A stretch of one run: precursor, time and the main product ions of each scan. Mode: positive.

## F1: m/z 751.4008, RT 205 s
#mz	height
136.087	163
166.098	224
169.146	196
197.142	250
233.143	304
261.139	525
263.154	777
326.189	560
360.211	304
392.202	148
461.262	194
489.259	982
490.262	279
751.402	999

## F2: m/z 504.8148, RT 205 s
#mz	height
70.075	283
133.072	124
169.145	122
197.141	171
198.137	149
213.101	279
226.133	638
229.169	150
230.128	999
231.131	166
325.205	213
339.221	297
438.293	152
468.268	440

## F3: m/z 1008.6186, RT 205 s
#mz	height
230.128	113
339.221	98
438.293	114
468.269	169
567.341	346
568.344	106
581.357	148
652.435	95
680.430	632
681.433	244
779.503	999
780.506	449
781.509	110
1008.620	944

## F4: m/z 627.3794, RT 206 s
#mz	height
70.075	55
127.098	49
155.093	204
217.147	223
229.169	727
230.172	97
245.143	176
286.193	375
287.196	65
337.242	55
383.249	999
384.252	227
530.323	100
627.380	207

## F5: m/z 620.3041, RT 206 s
#mz	height
70.075	130
116.081	144
167.093	106
183.162	98
185.105	160
217.147	999
218.151	163
233.110	305
245.143	752
246.146	125
261.105	277
263.155	243
360.211	347
540.033	240

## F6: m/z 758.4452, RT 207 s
#mz	height
199.121	77
217.148	170
227.117	227
229.132	50
245.143	130
247.145	47
268.182	113
344.201	999
345.204	187
387.260	48
491.275	82
588.333	397
589.335	154
758.446	133

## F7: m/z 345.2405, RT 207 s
#mz	height
70.075	230
86.107	71
110.082	999
111.084	63
138.077	77
178.147	407
183.162	62
206.143	79
223.170	771
224.173	97
229.170	159
251.166	496
252.169	66
330.212	59

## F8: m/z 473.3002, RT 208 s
#mz	height
70.075	169
120.092	93
183.162	68
217.148	351
218.151	56
229.170	999
230.173	125
245.144	94
246.147	22
376.244	51

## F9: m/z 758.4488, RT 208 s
#mz	height
70.075	53
199.122	82
217.149	184
227.118	247
229.134	54
245.144	140
247.145	50
268.183	121
344.203	999
345.205	193
491.278	88
588.335	405
589.338	155
758.449	130

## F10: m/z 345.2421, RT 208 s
#mz	height
70.076	217
86.107	65
110.082	999
111.085	63
138.079	79
166.075	52
178.148	401
183.163	71
206.143	73
223.171	765
224.174	90
229.171	165
251.167	496
252.170	59

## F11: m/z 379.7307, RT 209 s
#mz	height
70.076	582
72.091	344
118.098	182
120.092	356
143.130	292
169.111	188
171.126	257
183.127	202
199.122	346
217.149	999
227.119	288
229.134	228
245.144	430
268.184	210

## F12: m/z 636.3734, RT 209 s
#mz	height
70.076	85
116.082	124
120.092	153
136.087	90
233.144	999
233.181	175
234.148	170
261.141	703
261.177	165
262.143	136
279.152	216
358.234	85
376.209	370
377.212	88

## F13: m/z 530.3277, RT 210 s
#mz	height
70.076	96
120.092	68
127.099	326
155.095	509
156.098	46
183.164	36
217.149	34
229.171	999
230.174	143
274.174	34
284.158	76
302.170	61
376.246	37
530.329	30

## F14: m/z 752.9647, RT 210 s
#mz	height
215.155	282
217.149	185
227.119	233
229.171	95
245.145	137
268.183	116
326.192	97
340.183	130
344.203	999
453.272	114
489.262	104
588.336	353
653.399	99
751.408	109

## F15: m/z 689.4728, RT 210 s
#mz	height
110.082	149
183.163	122
211.160	146
223.171	390
229.171	999
230.174	134
249.115	59
251.167	491
252.171	70
344.205	48
439.318	242
440.321	69
461.315	177
689.474	379

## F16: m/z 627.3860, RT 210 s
#mz	height
70.075	91
155.095	255
183.163	90
217.149	257
227.119	69
229.171	888
230.174	98
245.145	221
286.195	392
344.204	103
383.252	999
384.255	236
530.328	115
627.386	260

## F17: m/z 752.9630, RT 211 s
#mz	height
70.076	145
215.154	999
217.149	187
226.134	254
227.119	250
229.171	225
245.144	145
316.206	149
340.182	474
344.203	964
453.272	385
588.335	299
638.385	252
653.397	300

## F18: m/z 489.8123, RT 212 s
#mz	height
70.075	223
86.107	165
173.142	540
198.139	159
226.134	634
229.171	999
230.173	132
243.125	112
326.228	562
327.230	120
340.183	830
341.186	153
425.276	128
453.271	285

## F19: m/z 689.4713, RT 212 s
#mz	height
110.083	150
183.163	131
211.159	180
223.171	343
229.171	999
230.175	124
251.167	440
252.171	84
326.228	72
362.204	71
439.317	238
440.320	69
461.313	175
689.470	331

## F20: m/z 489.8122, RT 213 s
#mz	height
70.076	250
86.107	207
115.098	122
173.142	579
198.138	175
226.134	648
229.170	999
230.172	151
326.227	554
327.229	124
340.182	784
341.182	171
425.274	128
453.270	270

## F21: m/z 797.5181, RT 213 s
#mz	height
197.142	167
226.134	314
230.129	489
325.206	318
339.223	237
354.187	202
438.296	252
467.277	258
468.273	356
567.345	511
568.350	165
680.434	308
698.446	174
797.519	999

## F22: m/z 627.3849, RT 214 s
#mz	height
70.076	86
127.098	71
155.095	217
183.163	97
217.149	197
229.170	824
230.173	117
245.145	192
286.194	393
337.244	73
383.251	999
384.254	228
530.328	118
627.384	350

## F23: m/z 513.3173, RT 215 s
#mz	height
70.076	146
120.093	231
171.163	325
195.128	129
217.149	235
245.132	999
246.136	150
342.203	383
343.206	97
358.235	134
427.296	181
455.292	374
456.296	121
472.320	176

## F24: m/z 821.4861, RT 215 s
#mz	height
155.095	138
169.147	430
215.155	889
272.179	429
338.156	422
385.268	361
409.233	503
437.229	999
438.233	240
550.319	450
551.322	146
581.399	262
607.343	335
608.347	135

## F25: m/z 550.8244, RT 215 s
#mz	height
70.076	168
136.088	376
155.095	312
183.164	205
213.103	179
217.149	220
230.130	999
231.133	122
235.161	207
245.146	173
252.152	161
263.157	127
337.245	388
365.241	250

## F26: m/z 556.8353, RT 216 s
#mz	height
70.076	228
116.082	246
136.088	411
155.094	235
171.163	197
183.164	219
217.150	332
229.172	198
230.130	999
245.145	236
263.157	588
337.245	417
360.214	575
365.242	197

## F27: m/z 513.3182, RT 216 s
#mz	height
70.076	179
120.093	269
171.164	327
195.128	152
217.150	268
245.133	999
246.136	148
342.204	427
343.206	110
358.236	135
427.297	204
455.294	395
456.297	127
472.321	182

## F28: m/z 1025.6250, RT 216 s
#mz	height
245.131	47
342.203	70
373.195	47
455.293	98
583.358	317
584.361	105
653.440	80
781.506	384
782.509	175
783.512	44
827.477	999
828.481	447
829.483	109
1025.626	606

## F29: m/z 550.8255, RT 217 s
#mz	height
70.076	158
136.088	354
155.095	283
183.164	219
213.103	193
217.150	218
230.130	999
231.133	131
235.161	202
245.146	168
252.152	160
263.158	121
337.245	442
365.242	240

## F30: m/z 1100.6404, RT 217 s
#mz	height
230.130	91
337.245	127
360.215	55
365.242	260
366.245	51
440.278	52
594.360	860
595.362	258
609.375	122
838.494	318
839.497	137
871.521	154
872.524	74
1100.641	999

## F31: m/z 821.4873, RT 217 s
#mz	height
155.096	134
169.148	452
215.155	887
216.158	117
229.172	125
272.179	443
338.157	388
385.270	339
409.233	458
437.230	999
438.233	217
550.320	410
581.400	213
607.345	272

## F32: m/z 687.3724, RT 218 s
#mz	height
70.076	100
167.095	99
183.164	69
189.102	72
212.119	208
217.098	275
229.171	999
230.175	155
288.138	107
309.165	83
440.276	168
534.250	229
535.254	72
647.340	63

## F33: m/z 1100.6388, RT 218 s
#mz	height
230.130	91
337.245	133
360.214	53
365.241	270
366.244	53
594.359	863
595.362	259
596.364	53
609.374	122
838.493	321
839.496	140
871.521	151
872.524	77
1100.640	999

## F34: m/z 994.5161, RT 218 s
#mz	height
233.145	249
261.141	612
358.159	264
359.144	159
376.211	999
377.213	212
484.306	213
489.299	224
505.234	366
506.223	210
601.297	175
618.324	565
619.313	435
994.515	290

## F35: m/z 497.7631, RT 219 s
#mz	height
70.076	564
116.082	999
120.092	177
136.088	857
155.095	191
183.165	257
185.071	217
217.150	169
230.093	281
233.144	445
247.121	168
248.106	194
358.157	253
359.144	317

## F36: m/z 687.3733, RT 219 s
#mz	height
70.076	116
167.096	97
183.164	94
185.107	73
189.102	70
212.119	199
217.098	254
229.171	999
230.174	134
244.147	114
288.139	82
440.277	144
534.251	211
535.253	69

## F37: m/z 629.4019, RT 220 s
#mz	height
127.099	291
155.095	670
183.164	878
211.160	684
217.150	160
229.171	271
231.187	144
245.146	140
284.157	214
328.245	999
329.248	224
383.253	196
399.227	155
629.403	149

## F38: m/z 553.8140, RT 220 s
#mz	height
70.076	265
136.088	454
155.095	392
183.164	326
213.103	196
217.150	254
230.130	999
231.128	128
235.161	232
245.146	194
252.152	200
263.157	143
337.246	459
365.242	243

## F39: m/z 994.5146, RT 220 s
#mz	height
233.145	251
261.142	601
376.211	999
377.213	236
484.306	767
485.307	305
505.234	258
506.221	250
618.325	460
619.312	456
728.439	237
990.585	276
991.586	318
994.514	297

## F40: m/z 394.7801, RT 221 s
#mz	height
70.076	290
110.083	677
120.092	160
166.074	454
169.148	318
197.144	417
217.150	194
220.125	237
229.172	452
237.152	999
261.154	157
279.163	197
350.240	480
376.224	356

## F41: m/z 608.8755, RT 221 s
#mz	height
70.076	763
86.107	337
110.083	414
116.083	647
143.130	356
183.164	787
211.161	672
217.150	999
229.171	970
230.130	474
245.144	549
326.229	335
364.185	393
477.274	472

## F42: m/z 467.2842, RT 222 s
#mz	height
70.076	332
86.107	292
110.083	999
116.082	573
129.115	174
183.164	327
211.161	128
212.120	113
223.173	320
229.170	379
245.093	146
251.169	310
252.170	100
380.216	297

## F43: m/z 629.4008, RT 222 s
#mz	height
70.076	368
86.108	260
155.095	542
183.164	575
211.161	493
217.151	318
229.172	999
230.132	245
244.146	230
245.146	272
286.195	293
328.246	379
344.205	240
383.254	705

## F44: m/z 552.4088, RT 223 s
#mz	height
70.076	146
86.108	69
136.089	87
155.096	75
183.164	386
211.160	498
212.163	68
217.150	55
229.172	999
230.131	153
230.175	128
324.250	102
337.247	85
552.410	130

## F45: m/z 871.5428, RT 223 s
#mz	height
213.176	104
217.149	119
227.120	166
245.145	150
284.218	94
316.187	79
344.205	999
345.208	169
491.283	86
528.353	123
588.338	543
589.341	220
659.378	182
871.544	301

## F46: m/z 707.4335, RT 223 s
#mz	height
116.083	265
141.115	210
183.164	335
186.139	999
211.160	300
214.135	197
229.172	414
230.132	191
244.147	230
284.144	295
326.230	184
543.340	205
600.872	292
601.374	239

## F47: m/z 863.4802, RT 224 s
#mz	height
169.111	167
215.156	204
227.120	395
229.172	233
244.147	146
245.144	165
316.190	130
326.192	532
473.269	164
542.294	155
548.305	536
549.307	158
641.367	210
863.481	999

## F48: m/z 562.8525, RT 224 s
#mz	height
120.092	363
171.163	862
199.122	673
217.149	382
227.118	774
229.134	357
245.145	571
342.202	787
344.203	894
427.295	391
455.291	999
456.295	302
472.319	527
555.360	317

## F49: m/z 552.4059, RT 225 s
#mz	height
70.075	133
86.107	60
136.087	52
183.163	378
211.159	530
212.162	70
229.170	999
230.129	142
230.174	139
244.146	54
282.105	55
324.248	113
337.244	57
552.406	129

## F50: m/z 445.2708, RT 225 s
#mz	height
70.076	188
127.098	156
136.087	999
137.091	104
155.094	345
217.149	408
229.170	617
230.173	93
235.159	241
245.145	313
263.156	109
286.194	220
383.252	209
399.226	116

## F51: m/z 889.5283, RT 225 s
#mz	height
217.149	90
229.170	238
235.160	40
245.144	105
263.156	93
286.194	112
360.213	93
383.251	999
384.255	224
399.227	62
530.326	57
627.384	403
628.387	156
889.529	305

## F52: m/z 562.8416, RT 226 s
#mz	height
70.074	328
120.090	412
171.159	853
199.118	669
217.145	407
227.114	736
229.129	361
245.140	604
342.195	849
344.196	851
427.287	420
455.282	999
472.310	523
555.349	328

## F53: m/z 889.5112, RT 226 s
#mz	height
217.145	88
229.166	231
245.140	107
263.151	93
286.189	109
360.206	88
383.244	999
384.247	220
399.218	64
530.316	55
627.372	404
628.375	159
790.440	40
889.512	300

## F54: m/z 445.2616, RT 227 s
#mz	height
70.075	180
127.096	104
136.085	999
137.088	102
155.091	316
217.145	363
218.148	83
229.167	541
230.168	85
235.156	288
245.140	279
286.188	205
383.246	179
399.216	131

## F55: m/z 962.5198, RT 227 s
#mz	height
217.142	178
227.111	327
245.137	203
268.175	165
326.181	575
471.236	239
473.251	155
548.285	999
549.288	300
570.306	253
740.415	250
792.411	792
793.414	361
962.520	779

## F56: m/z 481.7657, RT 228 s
#mz	height
70.073	99
120.089	999
121.092	124
143.126	79
171.120	68
199.117	207
217.142	325
218.145	73
223.116	173
227.112	407
229.164	71
245.136	280
326.182	220
471.237	127

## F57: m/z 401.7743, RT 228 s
#mz	height
70.073	169
110.079	381
166.069	526
178.143	150
183.159	115
223.164	379
229.164	437
234.133	208
243.142	134
251.160	999
252.162	177
261.144	130
364.244	357
376.208	236

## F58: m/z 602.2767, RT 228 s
#mz	height
70.073	275
116.078	214
136.084	113
167.090	174
183.159	122
217.142	999
218.145	168
229.163	174
245.138	460
263.147	157
329.192	112
337.232	168
340.143	347
360.203	218

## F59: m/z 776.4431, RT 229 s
#mz	height
197.137	112
230.122	214
245.122	999
246.126	126
296.206	168
331.172	140
342.192	102
455.278	129
583.338	331
584.341	126
626.366	101
707.426	99
725.436	191
726.439	95

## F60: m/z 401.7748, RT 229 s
#mz	height
70.074	420
110.079	634
166.070	430
178.142	161
183.157	194
223.165	518
229.162	487
234.133	423
243.143	349
251.159	999
261.143	237
279.159	218
364.246	455
376.210	351

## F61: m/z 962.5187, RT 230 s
#mz	height
217.141	182
227.111	300
229.163	178
245.135	256
326.181	594
471.236	217
473.252	179
548.284	999
549.288	316
570.306	271
740.413	238
792.411	755
793.414	350
962.519	701

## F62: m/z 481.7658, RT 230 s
#mz	height
70.074	308
86.104	196
110.078	468
120.089	999
121.092	145
183.158	299
217.142	312
223.165	245
227.113	429
229.163	630
245.140	214
251.159	234
326.180	235
407.249	185

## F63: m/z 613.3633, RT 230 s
#mz	height
70.073	118
120.089	73
169.142	150
197.137	276
201.132	93
245.123	999
246.126	106
296.207	310
342.191	196
395.276	160
455.278	172
492.331	85
583.339	195
584.341	75

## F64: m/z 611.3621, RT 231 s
#mz	height
70.074	135
120.088	84
169.142	150
197.137	281
245.122	999
246.127	126
296.206	277
342.192	187
395.275	141
427.281	80
455.277	161
492.330	88
583.337	215
584.340	79

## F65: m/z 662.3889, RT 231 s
#mz	height
70.074	100
197.137	84
199.116	99
229.163	110
244.138	95
245.122	999
246.125	128
298.186	222
342.191	153
355.171	73
397.256	226
455.277	132
496.325	225
583.337	195

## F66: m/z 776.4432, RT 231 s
#mz	height
197.137	120
215.148	112
229.164	257
230.122	268
244.138	142
245.122	999
246.126	135
296.206	160
331.171	146
342.193	113
455.279	147
583.338	325
584.341	115
725.436	184

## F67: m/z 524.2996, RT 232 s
#mz	height
70.074	296
110.079	226
130.073	216
169.083	426
181.105	359
215.149	936
225.148	526
226.155	195
229.163	444
266.137	271
282.169	639
310.165	999
395.239	622
411.215	434

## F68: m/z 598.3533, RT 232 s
#mz	height
70.074	492
116.078	355
120.088	272
136.083	270
183.157	347
217.142	999
227.111	284
229.162	657
244.136	368
245.129	796
263.148	268
340.143	274
342.190	288
360.204	284

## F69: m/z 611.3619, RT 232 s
#mz	height
70.074	169
120.088	140
169.142	162
197.137	287
199.152	115
229.163	114
245.122	999
246.125	119
296.207	263
342.191	205
395.276	144
455.277	195
583.337	251
584.343	104

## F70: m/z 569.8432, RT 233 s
#mz	height
70.074	377
86.104	233
120.089	336
171.157	297
185.173	404
213.168	327
217.141	296
227.111	386
229.163	660
245.125	999
342.192	463
358.217	291
455.278	637
472.305	259

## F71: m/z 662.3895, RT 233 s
#mz	height
70.073	188
147.085	195
183.157	177
211.152	250
217.142	195
223.163	143
229.164	664
230.122	141
244.138	853
245.122	999
246.125	165
251.159	148
496.325	177
583.337	172

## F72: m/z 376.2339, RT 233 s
#mz	height
91.063	75
106.073	296
118.073	195
130.073	31
174.136	999
175.139	113
217.143	222
218.147	36
231.158	288
232.159	40
259.153	60
263.148	462
264.152	46
376.234	41

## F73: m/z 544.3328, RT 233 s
#mz	height
70.073	565
110.079	542
116.079	661
120.088	305
127.095	832
155.089	999
183.158	560
211.153	320
229.164	803
251.159	315
279.155	278
348.213	497
392.240	304
461.297	372

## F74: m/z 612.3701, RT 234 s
#mz	height
120.088	235
171.157	776
199.117	412
199.153	999
217.143	185
227.111	505
229.127	225
245.134	337
342.191	454
344.192	840
455.278	444
472.304	202
583.337	714
584.340	271

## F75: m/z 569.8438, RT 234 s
#mz	height
70.073	383
120.088	399
171.157	285
185.172	374
199.115	306
213.168	402
217.142	426
227.112	394
229.164	999
245.125	940
342.191	614
427.281	347
455.277	498
472.305	324

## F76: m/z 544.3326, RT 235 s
#mz	height
70.073	304
110.080	559
116.078	650
120.090	319
127.095	782
155.090	999
183.158	407
211.152	266
217.143	183
229.164	491
251.158	208
348.214	388
392.243	276
461.296	306

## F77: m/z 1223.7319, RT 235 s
#mz	height
342.191	106
344.192	113
455.276	146
472.252	106
583.338	441
584.340	151
752.489	186
880.549	575
881.553	278
926.520	935
927.522	426
928.526	144
1025.590	97
1223.730	999

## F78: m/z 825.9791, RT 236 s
#mz	height
199.116	176
227.111	340
230.123	294
296.206	229
331.172	203
344.192	999
345.195	187
455.277	163
583.338	495
584.341	177
626.365	186
707.425	193
725.435	416
726.439	185

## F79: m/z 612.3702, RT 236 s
#mz	height
70.073	270
120.089	237
171.158	802
199.117	459
199.153	999
227.112	503
229.126	265
229.163	213
245.132	366
342.192	438
344.192	757
455.277	421
583.338	677
584.340	271

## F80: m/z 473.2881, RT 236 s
#mz	height
70.073	84
118.073	344
174.136	871
175.139	160
215.146	638
229.163	92
231.158	999
232.160	210
243.120	126
259.154	626
260.157	83
360.202	580
361.205	130
473.290	88

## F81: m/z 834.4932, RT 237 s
#mz	height
227.111	365
229.163	161
230.122	325
244.138	307
245.123	222
296.206	240
331.172	207
344.192	999
345.196	202
583.339	474
584.340	182
626.365	187
725.437	437
726.438	215

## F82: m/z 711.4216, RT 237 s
#mz	height
199.116	380
227.111	509
229.127	218
245.124	128
298.186	289
342.192	180
344.192	999
345.195	203
397.256	378
455.277	192
496.325	334
497.328	113
583.337	368
584.340	137

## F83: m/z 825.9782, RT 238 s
#mz	height
199.116	182
227.111	397
229.163	169
230.122	314
244.138	175
296.206	244
331.171	187
344.192	999
345.196	198
455.278	185
583.336	487
584.341	182
626.365	188
725.436	372

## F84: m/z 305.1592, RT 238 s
#mz	height
130.073	808
132.052	999
146.068	191
157.083	499
158.068	941
159.072	149
172.120	121
173.079	154
174.063	270
175.095	252
185.079	80
186.136	96
219.085	641
243.156	107

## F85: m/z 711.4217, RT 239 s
#mz	height
70.073	136
199.116	408
227.111	550
229.128	195
229.164	173
245.125	150
298.185	288
342.191	162
344.192	999
345.195	174
397.256	357
455.277	204
496.323	313
583.337	322

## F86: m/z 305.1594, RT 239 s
#mz	height
130.073	692
132.052	851
146.069	169
157.084	403
158.068	999
159.071	112
172.119	82
173.077	91
174.063	217
175.095	205
186.136	90
201.074	105
219.084	452
243.158	136

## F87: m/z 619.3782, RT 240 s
#mz	height
185.173	213
213.169	233
227.111	197
229.164	155
342.191	137
344.192	297
393.981	134
455.278	159
455.997	183
476.004	203
478.000	401
540.019	999
558.029	373
583.337	209

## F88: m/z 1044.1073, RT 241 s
#mz	height
245.122	999
246.125	119
342.191	96
355.172	81
373.183	65
455.277	106
472.304	59
583.338	387
584.340	128
638.366	77
827.449	448
828.451	192
865.497	69
1032.632	95

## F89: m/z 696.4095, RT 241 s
#mz	height
70.074	108
155.125	99
195.122	101
200.148	513
228.143	126
245.123	999
246.127	116
308.205	98
342.192	203
455.277	189
472.304	104
583.338	336
584.341	124
638.366	179

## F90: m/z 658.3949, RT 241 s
#mz	height
70.073	242
120.088	164
169.143	175
197.137	231
217.142	142
227.111	193
229.163	174
245.123	999
246.127	156
296.207	190
342.192	297
344.192	280
455.277	278
583.339	376

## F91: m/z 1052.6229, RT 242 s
#mz	height
245.122	999
246.125	111
342.191	83
355.171	66
373.182	78
455.278	102
583.337	372
584.339	128
827.449	455
828.451	209
829.453	62
865.496	64
941.533	56
1032.632	91

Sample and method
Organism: Staphylococcus aureus
Acquired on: maXis
Preparation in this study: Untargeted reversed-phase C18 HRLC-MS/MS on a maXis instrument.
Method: RP-C18 untargeted LC-MS/MS, maXis
Medium: RPMI
Study: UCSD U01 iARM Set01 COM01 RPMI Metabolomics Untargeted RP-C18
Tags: UCSD U01
